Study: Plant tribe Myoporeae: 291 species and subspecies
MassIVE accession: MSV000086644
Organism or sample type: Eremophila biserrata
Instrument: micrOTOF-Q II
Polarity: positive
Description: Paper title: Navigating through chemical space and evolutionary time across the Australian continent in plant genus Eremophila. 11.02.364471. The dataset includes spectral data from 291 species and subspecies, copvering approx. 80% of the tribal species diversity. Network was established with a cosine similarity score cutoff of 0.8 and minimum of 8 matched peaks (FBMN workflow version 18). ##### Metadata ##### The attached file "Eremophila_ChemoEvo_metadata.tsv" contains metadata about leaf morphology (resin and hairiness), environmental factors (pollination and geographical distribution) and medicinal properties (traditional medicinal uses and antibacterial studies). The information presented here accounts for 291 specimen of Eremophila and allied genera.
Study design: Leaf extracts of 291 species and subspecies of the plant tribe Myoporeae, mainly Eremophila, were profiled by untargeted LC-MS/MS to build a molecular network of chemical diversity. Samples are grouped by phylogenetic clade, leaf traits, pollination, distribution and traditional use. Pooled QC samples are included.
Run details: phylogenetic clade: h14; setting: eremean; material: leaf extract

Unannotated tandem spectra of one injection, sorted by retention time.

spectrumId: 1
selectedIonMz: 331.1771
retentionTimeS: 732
moz: [97.0961, 157.0656, 158.0770, 159.0809, 171.0808, 172.0809, 185.1012, 185.1304, 195.1193, 198.0985, 199.1254, 201.0506, 211.1119, 211.1518, 213.1271, 214.1276, 215.0740, 229.0816, 239.1081, 240.1075, 240.1475, 257.1192, 258.1223, 259.1321, 275.1306, 276.1350, 281.1591, 299.1747]
rel_int: [4, 8, 5, 5, 18, 4, 3, 7, 3, 3, 4, 4, 8, 4, 47, 10, 11, 4, 32, 6, 4, 100, 23, 4, 41, 6, 4, 5]

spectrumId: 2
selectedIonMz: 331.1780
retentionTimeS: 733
moz: [95.0832, 145.0993, 157.0673, 171.0804, 172.0824, 183.0734, 185.1088, 195.1131, 198.1022, 199.1099, 201.0572, 211.1074, 213.1281, 214.1287, 215.0707, 229.0824, 239.1084, 240.1181, 243.0940, 257.1160, 258.1179, 258.1796, 259.1269, 275.1282, 276.1334, 297.1919, 299.1606, 313.2006]
rel_int: [3, 2, 6, 15, 4, 3, 5, 3, 4, 3, 5, 4, 54, 12, 12, 3, 36, 4, 3, 100, 22, 2, 3, 41, 8, 3, 2, 3]

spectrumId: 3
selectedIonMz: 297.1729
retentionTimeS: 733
moz: [69.0688, 83.0498, 91.0626, 95.0484, 117.0666, 118.0749, 129.0715, 131.0852, 132.0869, 143.0874, 144.0892, 145.0651, 145.1015, 155.0852, 157.0994, 159.0788, 159.1187, 160.0847, 171.0853, 173.0959, 174.0876, 183.1132, 185.1282, 195.1120, 197.0939, 197.1292, 201.0997, 201.1243]
rel_int: [8, 8, 7, 7, 41, 11, 18, 60, 8, 40, 10, 22, 100, 19, 11, 37, 6, 6, 10, 54, 10, 7, 8, 7, 7, 9, 7, 12]

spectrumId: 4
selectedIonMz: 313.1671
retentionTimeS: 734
moz: [83.0482, 95.0861, 117.0709, 129.0676, 131.0848, 143.0838, 145.0632, 145.1012, 157.1015, 159.0794, 159.1174, 168.0062, 171.0817, 173.0976, 185.1307, 187.1131, 189.0885, 195.1082, 197.0932, 197.1301, 209.1385, 211.1087, 213.1265, 226.1814, 295.1601, 297.1966, 300.0619, 301.0716]
rel_int: [6, 5, 5, 5, 8, 14, 6, 22, 4, 18, 4, 10, 6, 34, 10, 4, 4, 7, 4, 6, 4, 5, 5, 4, 5, 4, 100, 7]

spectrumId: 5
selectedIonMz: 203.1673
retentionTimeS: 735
moz: [67.0537, 69.0713, 79.0536, 81.0686, 91.0552, 93.0701, 95.0862, 105.0698, 107.0865, 109.1024, 117.0650, 119.0864, 120.0900, 121.0979, 123.1187, 131.0846, 133.1031, 134.1034, 135.1184, 145.1028, 146.1065, 147.1177, 148.1200, 157.0247, 159.1167, 160.1280, 161.1296, 189.0523]
rel_int: [17, 19, 10, 33, 12, 39, 51, 96, 36, 34, 9, 100, 13, 13, 14, 25, 50, 12, 14, 20, 9, 44, 10, 21, 18, 9, 15, 8]

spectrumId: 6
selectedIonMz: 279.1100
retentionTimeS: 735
moz: [107.0867, 127.0197, 145.0653, 173.0629, 174.0673, 188.0837, 189.0872, 201.0496, 202.0864, 203.0717, 204.0780, 205.0821, 218.0938, 219.0999, 220.1053, 220.1626, 231.1013, 232.1041]
rel_int: [7, 5, 18, 9, 5, 100, 22, 8, 6, 6, 96, 12, 12, 90, 10, 6, 63, 13]

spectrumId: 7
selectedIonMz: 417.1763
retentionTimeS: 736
moz: [81.0320, 151.0753, 152.0782, 166.0619, 174.0683, 181.0855, 189.0916, 190.0981, 201.0921, 202.1005, 203.1089, 204.0774, 205.0834, 207.1006, 219.1007, 220.1035, 231.1007, 233.1161, 249.1118, 261.1107, 298.1205, 313.1031, 328.1317, 329.1371, 341.1422, 350.1549, 369.1740, 381.1686]
rel_int: [12, 100, 17, 11, 21, 81, 88, 11, 18, 18, 25, 33, 12, 16, 76, 22, 43, 10, 14, 15, 13, 10, 74, 17, 11, 26, 11, 15]

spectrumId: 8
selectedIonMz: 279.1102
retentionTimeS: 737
moz: [115.0531, 145.0669, 147.0838, 159.0838, 161.0686, 173.0580, 174.0654, 187.0729, 188.0840, 189.0574, 189.0865, 190.0806, 190.1345, 195.1193, 198.1101, 201.0570, 202.1014, 203.0711, 204.0801, 205.0880, 206.0940, 216.0768, 218.0924, 219.1025, 220.1039, 231.1003, 232.1068, 249.1135]
rel_int: [6, 15, 4, 11, 4, 10, 5, 5, 100, 16, 23, 3, 3, 4, 4, 7, 4, 4, 89, 12, 3, 5, 6, 86, 16, 60, 9, 4]

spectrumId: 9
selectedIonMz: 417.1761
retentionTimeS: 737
moz: [81.0331, 151.0754, 166.0629, 174.0676, 175.0748, 177.0893, 181.0851, 182.0900, 188.0838, 189.0923, 201.0906, 202.1047, 203.1064, 204.0780, 205.0802, 219.1032, 231.1011, 249.1089, 261.1095, 313.1036, 328.1258, 329.1386, 341.1427, 350.1568, 351.1641, 354.1462, 369.1623, 381.1741]
rel_int: [15, 100, 12, 17, 9, 21, 64, 9, 10, 67, 18, 9, 19, 26, 13, 70, 26, 18, 14, 18, 71, 17, 10, 27, 9, 10, 13, 13]

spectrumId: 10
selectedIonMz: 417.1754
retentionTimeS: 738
moz: [81.0304, 151.0750, 166.0628, 174.0681, 175.0733, 177.0908, 181.0855, 189.0903, 190.0939, 201.0938, 203.1047, 204.0769, 205.0855, 219.1013, 220.1065, 231.1059, 261.1163, 298.1188, 328.1314, 329.1384, 335.1308, 338.1514, 341.1370, 350.1504, 351.1525, 366.1464, 369.1655, 381.1852]
rel_int: [12, 100, 11, 15, 12, 13, 83, 68, 14, 24, 18, 23, 10, 85, 17, 30, 15, 13, 71, 23, 11, 12, 16, 20, 11, 11, 16, 11]

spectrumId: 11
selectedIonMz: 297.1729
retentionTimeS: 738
moz: [69.0696, 91.0553, 117.0708, 128.0682, 129.0699, 130.0734, 131.0866, 132.0888, 142.0788, 143.0877, 145.0664, 145.1015, 146.0653, 146.1063, 155.0864, 156.0903, 157.0996, 159.0843, 160.0776, 171.1158, 172.0807, 173.0955, 174.0999, 185.1333, 187.1120, 195.1133, 215.1433, 223.1028]
rel_int: [7, 12, 21, 5, 17, 5, 41, 7, 8, 32, 13, 100, 4, 14, 9, 4, 13, 21, 4, 10, 5, 41, 7, 12, 5, 5, 5, 4]

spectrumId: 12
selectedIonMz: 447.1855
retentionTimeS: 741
moz: [81.0337, 166.0658, 181.0860, 182.0930, 204.0798, 205.0820, 207.1032, 209.0794, 219.1023, 219.1849, 220.1060, 221.0785, 231.1011, 232.1111, 233.1196, 249.1121, 250.1190, 261.1114, 279.1258, 328.1348, 343.1294, 358.1453, 359.1480, 365.1409, 368.1636, 371.1443, 380.1629, 411.1754]
rel_int: [9, 6, 62, 16, 27, 7, 6, 6, 100, 5, 16, 5, 40, 12, 9, 16, 6, 14, 9, 9, 7, 26, 16, 6, 9, 6, 19, 10]

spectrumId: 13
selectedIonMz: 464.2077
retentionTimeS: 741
moz: [81.0328, 166.0603, 181.0866, 182.0903, 188.0818, 197.0790, 202.1032, 204.0783, 205.0873, 207.1008, 219.1015, 220.1049, 221.0804, 231.1012, 233.1163, 234.1169, 249.1120, 261.1682, 279.1230, 358.1410, 359.1361, 359.1906, 365.1370, 368.1576, 380.1651, 399.1983, 411.1767, 429.2708]
rel_int: [9, 7, 93, 12, 6, 10, 7, 15, 9, 8, 100, 12, 7, 28, 10, 8, 30, 8, 9, 13, 8, 8, 9, 8, 8, 8, 16, 7]

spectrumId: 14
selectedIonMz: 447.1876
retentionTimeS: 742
moz: [81.0337, 166.0612, 181.0863, 182.0917, 202.1008, 204.0790, 205.0841, 207.1014, 219.1017, 220.1053, 231.1015, 232.1062, 233.1165, 249.1127, 261.1140, 279.1222, 328.1324, 343.1153, 344.1226, 358.1419, 359.1468, 365.1382, 368.1636, 380.1653, 381.1620, 399.1811, 411.1784, 412.1816]
rel_int: [6, 4, 61, 9, 5, 21, 8, 6, 100, 15, 36, 4, 11, 11, 8, 6, 4, 4, 4, 28, 10, 4, 5, 12, 5, 4, 11, 4]

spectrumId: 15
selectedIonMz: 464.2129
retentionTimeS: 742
moz: [81.0333, 169.0892, 181.0859, 182.0882, 188.0843, 202.0992, 204.0763, 205.0844, 207.1016, 219.1008, 220.1096, 231.1053, 232.0996, 233.1144, 234.1298, 249.1100, 250.1227, 261.1156, 262.1209, 279.1218, 358.1447, 359.1456, 365.1720, 369.1542, 380.1681, 399.1723, 411.1761, 429.1974]
rel_int: [4, 4, 79, 7, 5, 7, 21, 8, 8, 100, 13, 26, 5, 20, 4, 22, 6, 14, 5, 16, 10, 6, 5, 5, 6, 13, 10, 5]

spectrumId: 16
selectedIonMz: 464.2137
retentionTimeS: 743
moz: [81.0333, 166.0605, 181.0858, 182.0894, 197.0771, 202.0984, 203.0996, 204.0797, 205.0888, 207.0992, 219.1012, 220.1042, 231.1011, 232.1066, 233.1143, 249.1127, 251.1192, 261.1164, 279.1251, 358.1433, 359.1512, 368.1677, 380.1697, 381.1646, 399.1769, 411.1821, 412.1758, 429.1896]
rel_int: [6, 4, 77, 9, 6, 5, 4, 14, 6, 12, 100, 18, 23, 6, 11, 19, 3, 13, 11, 12, 7, 3, 9, 4, 12, 12, 4, 7]

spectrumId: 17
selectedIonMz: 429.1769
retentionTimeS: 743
moz: [166.0604, 181.0858, 182.0913, 195.1041, 202.1033, 209.0808, 219.1020, 221.0842, 231.1011, 233.1205, 261.1143, 328.1277, 329.1325, 336.1320, 343.1177, 344.1299, 353.1368, 358.1413, 359.1451, 365.1358, 368.1633, 371.1461, 380.1610, 381.1618, 384.1553, 396.1585, 399.1763, 411.1823]
rel_int: [17, 100, 15, 11, 12, 19, 38, 18, 42, 16, 16, 46, 9, 10, 9, 14, 10, 37, 33, 35, 20, 12, 51, 22, 14, 12, 13, 24]

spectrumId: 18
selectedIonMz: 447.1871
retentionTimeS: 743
moz: [81.0338, 166.0625, 181.0861, 182.0919, 202.0992, 204.0787, 205.0851, 207.1028, 219.1023, 220.1043, 221.1116, 231.1017, 232.1040, 233.1171, 249.1135, 261.1118, 279.1240, 328.1284, 343.1183, 358.1421, 359.1486, 365.1360, 368.1639, 371.1511, 380.1608, 381.1587, 399.1787, 411.1808]
rel_int: [6, 5, 70, 8, 5, 22, 7, 6, 100, 13, 4, 36, 6, 12, 12, 14, 4, 4, 6, 37, 13, 6, 4, 5, 14, 4, 4, 11]

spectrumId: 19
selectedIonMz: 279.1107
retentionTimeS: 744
moz: [145.0630, 159.0786, 166.0639, 173.0565, 174.0661, 181.0890, 187.0764, 188.0836, 189.0538, 189.0882, 190.0856, 198.1524, 201.1873, 202.1065, 203.0672, 204.0794, 205.0812, 207.1208, 216.0864, 218.0876, 219.1031, 219.2104, 220.1028, 231.1008, 232.1074, 233.1161, 248.0936, 249.1065]
rel_int: [11, 11, 4, 10, 5, 10, 8, 96, 18, 24, 5, 4, 4, 9, 5, 100, 14, 5, 8, 8, 61, 5, 8, 49, 10, 5, 4, 6]

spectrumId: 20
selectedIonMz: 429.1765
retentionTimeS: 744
moz: [166.0612, 181.0863, 182.0913, 195.0985, 204.0773, 209.0822, 219.1014, 221.0798, 231.1013, 233.1169, 261.1129, 328.1318, 329.1384, 336.1313, 344.1277, 349.1430, 358.1453, 359.1472, 365.1422, 366.1464, 368.1635, 371.1522, 380.1600, 381.1517, 384.1582, 396.1565, 399.1822, 411.1839]
rel_int: [26, 100, 9, 9, 10, 12, 46, 14, 47, 17, 13, 29, 9, 8, 18, 10, 36, 24, 25, 9, 20, 16, 48, 13, 9, 14, 9, 25]

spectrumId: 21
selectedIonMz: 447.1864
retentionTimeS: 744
moz: [81.0330, 166.0623, 181.0859, 182.0895, 188.0848, 202.0996, 204.0791, 205.0841, 207.1022, 219.1018, 220.1049, 231.1025, 232.1062, 233.1175, 249.1126, 261.1121, 279.1242, 328.1300, 343.1186, 358.1414, 359.1462, 365.1396, 368.1635, 371.1501, 380.1634, 381.1613, 399.1799, 411.1797]
rel_int: [5, 5, 73, 8, 4, 5, 23, 6, 5, 100, 13, 34, 4, 13, 13, 11, 4, 4, 6, 43, 13, 5, 5, 6, 13, 5, 4, 11]

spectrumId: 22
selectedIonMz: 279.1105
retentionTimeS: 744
moz: [129.0708, 145.0642, 159.0794, 161.1374, 173.0622, 181.0858, 187.0712, 188.0833, 189.0548, 189.0836, 190.0556, 190.0982, 198.0677, 201.0522, 202.1041, 203.0929, 204.0785, 205.0837, 206.1011, 216.0790, 217.0925, 218.0891, 219.1017, 220.1031, 231.0999, 232.1064, 233.1193]
rel_int: [2, 11, 6, 2, 5, 3, 6, 66, 18, 15, 2, 2, 4, 2, 4, 4, 100, 18, 4, 6, 4, 7, 59, 13, 40, 8, 3]

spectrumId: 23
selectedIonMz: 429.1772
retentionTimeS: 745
moz: [166.0624, 181.0857, 182.0868, 202.0999, 209.0814, 219.1006, 221.0807, 231.1013, 233.1135, 261.1093, 313.1073, 328.1292, 329.1340, 344.1317, 349.1433, 358.1403, 359.1479, 365.1409, 366.1414, 368.1611, 369.1608, 371.1482, 380.1608, 381.1471, 384.1550, 396.1533, 411.1798, 412.1821]
rel_int: [16, 100, 10, 9, 15, 43, 13, 35, 18, 13, 8, 30, 9, 13, 9, 41, 20, 26, 10, 16, 9, 15, 41, 10, 14, 11, 30, 10]

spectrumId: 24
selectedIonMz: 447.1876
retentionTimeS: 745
moz: [81.0334, 166.0628, 181.0863, 182.0901, 188.0847, 202.0990, 204.0781, 205.0849, 207.1032, 219.1020, 220.1063, 231.1022, 232.1064, 233.1159, 249.1136, 261.1130, 279.1214, 328.1307, 343.1189, 358.1417, 359.1476, 365.1396, 368.1603, 371.1503, 380.1629, 381.1642, 399.1778, 411.1808]
rel_int: [5, 5, 71, 7, 4, 5, 21, 5, 6, 100, 11, 33, 5, 11, 11, 12, 4, 4, 6, 42, 12, 5, 4, 6, 13, 4, 4, 11]

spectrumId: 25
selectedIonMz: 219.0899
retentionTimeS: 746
moz: [69.0685, 79.0521, 81.0693, 91.0531, 93.0702, 95.0870, 105.0701, 107.0854, 109.1013, 111.0807, 117.0694, 119.0868, 121.1007, 123.1157, 131.0871, 133.0989, 135.1125, 145.0644, 145.0985, 157.0292, 159.1158, 161.0590, 173.0622, 174.0700, 188.0836, 189.0542, 190.0553, 204.0815]
rel_int: [18, 19, 35, 39, 39, 34, 33, 43, 21, 14, 26, 47, 28, 13, 22, 30, 19, 57, 48, 24, 26, 15, 51, 13, 99, 100, 15, 19]

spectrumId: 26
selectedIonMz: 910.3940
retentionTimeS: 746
moz: [181.0857, 219.1006, 220.1074, 249.1147, 261.1187, 279.1225, 279.2120, 280.1243, 358.1381, 411.1911, 429.1907, 430.1943, 431.1997, 447.2025, 447.3499, 448.2039, 449.2086, 464.2314, 465.2397]
rel_int: [3, 10, 3, 8, 3, 96, 4, 16, 2, 2, 50, 14, 3, 100, 3, 29, 3, 13, 4]

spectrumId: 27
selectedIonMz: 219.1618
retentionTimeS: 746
moz: [67.0547, 79.0532, 81.0702, 91.0549, 93.0692, 95.0866, 105.0704, 107.0859, 109.1013, 111.0799, 117.0691, 119.0865, 121.1021, 123.1171, 131.0871, 133.1011, 135.1191, 145.0648, 145.1003, 157.0291, 159.1161, 161.0590, 161.1329, 173.0587, 186.1417, 188.0824, 189.0548, 204.0779]
rel_int: [30, 39, 47, 44, 66, 52, 91, 42, 22, 18, 31, 75, 34, 29, 46, 56, 25, 47, 59, 20, 42, 24, 32, 47, 22, 98, 100, 33]

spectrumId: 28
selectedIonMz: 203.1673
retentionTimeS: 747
moz: [67.0539, 69.0679, 79.0535, 81.0726, 91.0548, 93.0694, 94.0736, 95.0856, 96.0873, 105.0709, 107.0851, 109.1019, 115.0543, 117.0717, 119.0859, 121.1000, 129.0434, 131.0851, 133.1009, 135.1147, 143.0504, 145.1014, 147.1185, 157.0309, 159.0377, 160.1189, 161.0648, 189.0557]
rel_int: [28, 12, 18, 23, 22, 20, 6, 100, 12, 55, 29, 22, 7, 6, 31, 26, 10, 8, 37, 8, 6, 8, 29, 22, 6, 9, 11, 17]

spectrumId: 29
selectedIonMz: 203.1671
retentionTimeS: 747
moz: [67.0558, 69.0699, 79.0537, 81.0690, 91.0549, 93.0704, 95.0854, 96.0873, 105.0700, 106.0743, 107.0873, 109.1017, 117.0707, 119.0858, 121.1016, 123.1197, 131.0882, 133.1018, 145.1017, 146.0334, 146.1021, 147.1177, 148.1277, 157.0291, 159.1177, 161.0573, 161.1327, 189.0556]
rel_int: [20, 9, 11, 26, 24, 28, 100, 9, 65, 6, 21, 25, 6, 32, 27, 7, 8, 35, 8, 6, 5, 34, 5, 14, 5, 6, 9, 15]

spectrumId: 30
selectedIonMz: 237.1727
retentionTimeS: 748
moz: [67.0536, 69.0706, 71.0484, 79.0555, 81.0687, 83.0846, 91.0548, 93.0706, 95.0864, 105.0709, 106.0703, 107.0862, 109.1022, 111.0821, 117.0698, 119.0859, 121.1019, 123.1148, 131.0857, 133.0996, 135.1152, 145.1039, 149.1290, 159.1176, 161.1323, 162.1348, 177.1234, 219.1742]
rel_int: [15, 28, 15, 14, 40, 20, 20, 52, 34, 58, 16, 50, 23, 12, 15, 71, 53, 16, 15, 38, 70, 27, 19, 64, 100, 17, 17, 18]

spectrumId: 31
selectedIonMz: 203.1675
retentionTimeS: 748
moz: [67.0537, 69.0689, 77.0379, 79.0551, 81.0703, 91.0547, 93.0704, 95.0860, 96.0917, 105.0708, 106.0744, 107.0854, 109.1022, 115.0533, 117.0675, 119.0863, 121.1005, 131.0843, 132.0917, 133.1021, 134.1049, 135.1170, 145.1041, 147.1174, 148.1171, 157.0273, 160.1210, 161.1344]
rel_int: [33, 13, 6, 16, 21, 33, 29, 100, 11, 79, 8, 35, 24, 6, 9, 47, 42, 13, 9, 58, 6, 8, 9, 45, 9, 12, 7, 10]

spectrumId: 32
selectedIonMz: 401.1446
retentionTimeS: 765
moz: [131.0464, 135.0440, 136.0478, 149.0240, 166.0602, 169.0880, 173.0573, 177.0506, 181.0861, 185.0618, 187.0844, 188.0775, 195.0970, 202.0984, 203.0674, 204.0741, 215.0723, 219.1058, 220.1116, 231.1012, 233.1161, 312.0935, 322.1243, 325.1027, 334.1287, 338.1272, 365.1390, 384.1497]
rel_int: [14, 100, 9, 8, 7, 7, 57, 8, 66, 11, 10, 9, 7, 18, 9, 11, 10, 31, 7, 22, 19, 8, 9, 7, 10, 12, 8, 8]

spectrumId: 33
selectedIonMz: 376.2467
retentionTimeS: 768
moz: [209.1322, 210.1180, 218.1519, 243.1580, 292.2037, 293.1890, 302.1869, 303.2483, 341.1304]
rel_int: [30, 15, 13, 13, 44, 30, 100, 12, 16]

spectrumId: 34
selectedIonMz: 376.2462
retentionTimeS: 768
moz: [102.0860, 126.0504, 159.9849, 208.1451, 209.1296, 210.1287, 218.1321, 253.0850, 275.1722, 292.1991, 293.1944, 294.1871, 302.1855, 303.1833, 358.2528]
rel_int: [9, 9, 9, 9, 31, 9, 10, 9, 12, 100, 48, 14, 76, 35, 10]

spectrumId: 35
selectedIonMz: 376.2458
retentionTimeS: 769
moz: [57.0760, 126.0524, 145.0942, 209.1296, 218.1292, 275.1683, 292.2052, 293.1874, 294.1816, 294.2438, 295.2061, 302.1866, 303.1930, 358.2435]
rel_int: [4, 5, 4, 32, 12, 14, 58, 82, 8, 5, 5, 100, 18, 19]

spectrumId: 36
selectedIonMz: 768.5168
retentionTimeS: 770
moz: [376.2591, 377.2613, 393.2886, 394.2934, 395.2755, 737.4534]
rel_int: [100, 27, 61, 18, 3, 3]

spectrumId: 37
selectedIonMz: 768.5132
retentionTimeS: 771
moz: [376.2585, 377.2635, 378.2634, 393.2856, 394.2910, 395.2821, 517.2985]
rel_int: [100, 25, 3, 60, 21, 6, 2]

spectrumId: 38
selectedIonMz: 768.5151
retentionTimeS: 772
moz: [376.2606, 377.2585, 378.2657, 393.2841, 394.2886, 395.2858]
rel_int: [100, 24, 3, 65, 22, 4]

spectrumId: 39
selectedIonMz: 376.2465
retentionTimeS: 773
moz: [57.0718, 126.0507, 208.1444, 209.1326, 210.1320, 218.1356, 275.1886, 292.2025, 293.1916, 294.1864, 302.1877, 303.1904, 358.2511, 359.2569]
rel_int: [4, 6, 8, 35, 9, 11, 8, 71, 54, 11, 100, 16, 25, 6]

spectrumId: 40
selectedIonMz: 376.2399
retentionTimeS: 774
moz: [57.0681, 125.0695, 192.1246, 209.1300, 210.1171, 218.1308, 219.1263, 270.0349, 275.1758, 292.1989, 293.1905, 294.1871, 302.1862, 303.1896, 303.2778, 304.1877, 329.7035, 356.2511, 358.2505, 359.2481, 370.4233]
rel_int: [5, 6, 4, 40, 12, 10, 5, 5, 15, 72, 58, 12, 100, 18, 5, 7, 4, 6, 14, 4, 5]

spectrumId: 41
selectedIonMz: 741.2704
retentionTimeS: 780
moz: [135.0443, 151.0391, 151.0766, 173.0592, 174.0581, 177.0506, 177.0844, 185.0600, 189.0926, 190.0934, 201.0922, 203.0709, 204.0754, 215.0671, 219.1009, 231.1014, 233.0809, 234.0844, 249.1112, 250.1143, 282.0895, 283.0948, 323.1286, 324.1292, 335.1278, 336.1272, 353.1385, 354.1437]
rel_int: [32, 3, 17, 34, 5, 3, 4, 7, 19, 5, 22, 62, 8, 4, 20, 19, 100, 13, 37, 4, 8, 14, 17, 5, 33, 6, 94, 25]

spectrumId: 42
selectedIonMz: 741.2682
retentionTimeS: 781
moz: [135.0448, 151.0743, 167.0706, 173.0601, 174.0654, 177.0892, 185.0613, 189.0925, 190.0956, 201.0909, 202.0943, 203.0715, 204.0740, 219.1030, 220.1075, 231.1010, 233.0812, 234.0838, 249.1140, 250.1154, 282.0941, 283.0949, 323.1275, 335.1280, 336.1347, 353.1404, 354.1425, 355.1396]
rel_int: [36, 15, 3, 41, 6, 3, 9, 23, 4, 15, 4, 62, 8, 17, 5, 18, 100, 13, 29, 5, 5, 15, 16, 32, 6, 97, 22, 4]

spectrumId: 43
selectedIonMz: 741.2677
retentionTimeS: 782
moz: [135.0438, 151.0755, 167.0711, 173.0599, 174.0663, 185.0621, 187.0745, 189.0925, 201.0928, 203.0710, 204.0771, 215.0687, 219.1035, 220.1043, 231.1013, 233.0816, 234.0848, 249.1124, 250.1186, 282.0881, 283.0954, 323.1283, 324.1329, 335.1284, 336.1303, 353.1389, 354.1417, 355.1415]
rel_int: [34, 13, 3, 37, 6, 6, 4, 25, 12, 58, 8, 4, 18, 3, 17, 100, 15, 33, 7, 8, 14, 12, 4, 32, 8, 98, 22, 4]

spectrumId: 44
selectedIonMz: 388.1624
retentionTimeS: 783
moz: [135.0438, 136.0495, 145.0649, 151.0391, 151.0755, 152.0816, 157.0632, 159.0459, 161.0583, 173.0582, 174.0642, 175.0808, 177.0920, 185.0615, 187.0780, 188.0789, 189.0920, 190.0942, 201.0909, 203.0697, 203.1075, 231.1049, 282.0888, 282.1233, 283.0936, 304.1077, 323.1269, 335.1267]
rel_int: [100, 11, 8, 12, 80, 7, 13, 10, 8, 69, 20, 9, 11, 20, 11, 7, 48, 7, 20, 20, 36, 9, 8, 8, 10, 9, 16, 11]

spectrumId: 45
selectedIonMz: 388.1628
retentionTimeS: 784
moz: [131.0534, 135.0441, 136.0488, 145.0611, 151.0745, 161.0623, 167.0899, 173.0594, 174.0676, 175.0759, 177.0920, 185.0584, 187.0778, 189.0918, 190.0984, 201.0907, 203.0702, 203.1025, 215.0687, 219.0982, 231.1012, 233.0726, 282.0914, 283.0965, 293.1138, 304.1098, 323.1235, 335.1342]
rel_int: [10, 100, 15, 10, 66, 12, 7, 61, 13, 10, 19, 16, 9, 36, 10, 20, 18, 18, 10, 9, 7, 8, 6, 8, 8, 12, 24, 11]

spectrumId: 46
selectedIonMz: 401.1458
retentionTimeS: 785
moz: [135.0441, 136.0502, 145.0661, 161.0659, 165.0551, 166.0586, 173.0609, 174.0628, 181.0876, 185.0609, 187.0721, 197.0812, 203.0694, 204.0773, 207.1000, 215.0680, 219.1019, 231.1015, 233.1144, 249.1103, 261.1124, 312.1014, 322.1194, 334.1246, 335.1288, 339.1131, 353.1346, 383.1451]
rel_int: [100, 14, 11, 16, 9, 12, 65, 15, 73, 23, 14, 14, 10, 25, 9, 10, 54, 26, 11, 9, 16, 23, 13, 13, 12, 9, 22, 9]

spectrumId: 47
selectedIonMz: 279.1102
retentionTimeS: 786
moz: [130.0738, 143.0716, 145.0651, 159.0875, 173.0614, 174.0694, 187.0762, 188.0829, 189.0519, 189.0892, 198.0697, 204.0800, 205.0830, 216.0796, 218.0961, 219.1020, 220.1039, 221.1696, 231.1006, 232.1061, 233.1090]
rel_int: [6, 7, 24, 13, 8, 6, 10, 97, 25, 29, 6, 90, 16, 7, 13, 100, 18, 6, 100, 12, 6]

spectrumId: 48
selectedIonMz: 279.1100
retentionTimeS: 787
moz: [143.0459, 144.0539, 145.0631, 156.0595, 159.0817, 170.0646, 171.0511, 172.0572, 173.0590, 187.0740, 188.0834, 189.0611, 189.0821, 190.0591, 190.0960, 198.0662, 201.0559, 202.0964, 203.0712, 204.0785, 205.0860, 217.0763, 218.0924, 219.1011, 220.1032, 231.1006, 232.1030, 233.1024]
rel_int: [2, 3, 25, 3, 10, 3, 3, 3, 6, 8, 100, 12, 16, 3, 3, 9, 6, 3, 6, 69, 9, 3, 7, 66, 9, 59, 9, 3]

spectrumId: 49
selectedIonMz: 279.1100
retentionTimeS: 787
moz: [145.0663, 159.0809, 161.0722, 172.0475, 173.0591, 174.0653, 175.0735, 187.0745, 188.0840, 189.0558, 189.0876, 198.0629, 201.0538, 202.0964, 203.0714, 204.0776, 205.0822, 216.0767, 217.0849, 218.0940, 219.1016, 220.1027, 230.1011, 231.1036, 232.1082, 233.1121, 234.0919, 249.1116]
rel_int: [11, 15, 2, 3, 7, 3, 2, 8, 100, 14, 21, 5, 3, 7, 2, 82, 11, 6, 2, 9, 93, 10, 2, 65, 10, 2, 3, 2]

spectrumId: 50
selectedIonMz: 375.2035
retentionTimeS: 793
moz: [65.0359, 67.0535, 83.0484, 95.0500, 95.0836, 96.0536, 113.0996, 119.0857, 133.1012, 175.1470, 177.1208, 187.1082, 189.1257, 191.1439, 201.1272, 209.1296, 213.1300, 218.1180, 229.1116, 251.2240, 269.1872, 292.2091, 293.1853, 293.2263, 294.1873, 302.1872, 303.1869, 315.1932]
rel_int: [8, 18, 59, 100, 20, 9, 8, 11, 11, 13, 8, 8, 9, 29, 82, 11, 13, 7, 8, 9, 9, 7, 12, 8, 8, 9, 7, 26]

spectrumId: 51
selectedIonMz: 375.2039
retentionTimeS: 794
moz: [65.0432, 67.0537, 83.0496, 84.0529, 95.0486, 95.0833, 96.0525, 113.0955, 119.0853, 121.1026, 123.1158, 133.1013, 135.1306, 161.0969, 173.1303, 175.0735, 175.1474, 177.1291, 191.1411, 192.1539, 201.1274, 202.1311, 219.1432, 233.1610, 279.1696, 297.1886, 315.2016, 316.2005]
rel_int: [6, 17, 42, 7, 100, 8, 7, 14, 8, 8, 5, 10, 5, 7, 11, 7, 8, 9, 22, 5, 35, 11, 5, 5, 5, 13, 20, 11]
